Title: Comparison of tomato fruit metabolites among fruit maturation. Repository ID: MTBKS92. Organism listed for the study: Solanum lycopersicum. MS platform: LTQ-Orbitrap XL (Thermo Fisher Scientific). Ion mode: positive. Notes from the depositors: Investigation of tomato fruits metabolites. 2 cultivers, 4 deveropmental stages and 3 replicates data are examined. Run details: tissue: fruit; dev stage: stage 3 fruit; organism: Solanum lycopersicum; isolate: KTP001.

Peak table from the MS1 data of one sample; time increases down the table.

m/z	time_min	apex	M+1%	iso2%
578.106	5.68	5.0e4	-	-
327.082	5.70	8.7e4	-	-
146.054	5.70	4.0e4	-	-
578.132	5.70	3.4e4	-	-
199.274	5.72	1.0e5	-	-
118.065	5.72	6.6e4	-	-
190.063	5.72	5.8e4	-	-
190.052	5.72	5.6e4	-	-
305.022	5.72	4.9e4	-	-
447.134	5.72	4.1e4	-	-
206.094	5.74	2.0e5	13	-
327.091	5.74	6.7e4	-	-
190.039	5.74	4.6e4	-	-
578.279	5.74	4.3e4	-	-
198.479	5.74	3.6e4	-	-
578.367	5.76	7.1e4	-	-
327.086	5.76	7.1e4	-	-
190.085	5.76	4.0e4	-	-
188.068	5.78	2.9e5	17	-
205.094	5.78	2.8e5	-	-
159.092	5.78	1.3e5	14	-
144.081	5.78	9.5e4	-	-
199.276	5.78	9.4e4	-	-
189.068	5.78	8.8e4	-	-
578.469	5.78	5.5e4	-	-
578.416	5.78	5.4e4	-	-
130.065	5.78	4.8e4	-	-
205.078	5.78	4.4e4	-	-
205.058	5.78	4.3e4	-	-
205.135	5.78	4.2e4	-	-
578.349	5.78	4.1e4	-	-
578.480	5.78	4.1e4	-	-
188.104	5.78	4.0e4	-	-
170.060	5.78	3.9e4	-	-
188.037	5.78	3.9e4	39	-
578.436	5.78	3.6e4	-	-
190.089	5.78	3.5e4	-	-
205.103	5.79	2.0e5	13	81
205.088	5.79	1.4e5	-	-
188.062	5.79	1.3e5	-	-
